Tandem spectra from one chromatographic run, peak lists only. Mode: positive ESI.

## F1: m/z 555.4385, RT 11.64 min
552.6697 118
302.2169 310
301.2150 999
253.0464 104
226.9536 182
218.9157 153
176.0651 102
158.9985 105
133.1225 96
90.9773 113

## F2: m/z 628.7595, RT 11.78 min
587.4503 309
586.4367 999
530.4440 191
530.3772 317
461.0100 188
447.3054 188
342.7242 204
286.0469 193
244.1672 207
215.1430 177

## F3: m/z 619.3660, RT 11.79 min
619.3632 999
594.4124 111
545.3169 124
533.3277 104
409.2722 111
393.2568 152
375.0853 113
330.0112 148
255.1566 215
233.1728 115

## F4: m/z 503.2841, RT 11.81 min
503.2845 999
501.4497 152
458.2920 157
457.2766 201
390.2713 133
369.1271 174
359.0827 179
199.1358 135
154.0669 135
144.0900 140

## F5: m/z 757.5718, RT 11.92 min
757.5710 999
645.4490 91
619.2210 76
590.8861 81
343.3214 72
326.8777 71
226.9517 191
200.1246 75
184.0824 95
176.0682 72

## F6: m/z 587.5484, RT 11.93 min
587.5483 999
474.3138 234
340.9680 125
315.0082 134
216.9219 368
176.0623 115
162.0616 113
158.9637 178
133.0861 111
90.9838 120

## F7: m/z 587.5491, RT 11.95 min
587.5529 999
585.5339 142
474.3176 255
459.3347 184
330.8717 127
319.0464 150
289.2063 125
259.9296 123
216.9220 175
134.9638 130

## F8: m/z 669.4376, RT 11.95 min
669.4391 999
430.9127 188
369.9406 116
362.9269 175
339.2957 118
328.0896 102
229.1503 104
226.9494 276
219.1712 134
84.0830 108

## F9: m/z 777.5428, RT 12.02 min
777.5422 999
775.5272 196
451.1472 130
397.2319 110
381.9573 121
381.0371 110
342.2157 144
230.9798 119
189.0766 117
176.0647 114

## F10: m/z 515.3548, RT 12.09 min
515.3562 999
436.9893 110
260.1794 97
226.9471 92
176.0665 374
175.9517 94
166.2150 102
162.0547 99
107.9655 91
90.9807 109

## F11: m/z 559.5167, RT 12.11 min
559.5162 999
311.0329 137
302.1536 142
286.0434 140
216.9211 391
212.1153 164
200.9556 160
197.0006 153
175.0561 140
90.9819 250

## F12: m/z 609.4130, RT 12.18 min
609.4158 999
607.4075 323
566.5677 224
565.5650 332
563.4255 206
320.8630 240
299.2989 301
270.9766 224
226.9523 317
210.0474 378

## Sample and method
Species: Pseudomonas aeruginosa
MS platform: maXis
Preparation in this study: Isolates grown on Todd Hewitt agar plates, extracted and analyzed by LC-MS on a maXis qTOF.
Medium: Todd Hewitt agar
Material: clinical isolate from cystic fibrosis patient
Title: CF Strains Todd Hewitt Agar
Keywords: Cystic fibrosis, bacterial isolates
Repository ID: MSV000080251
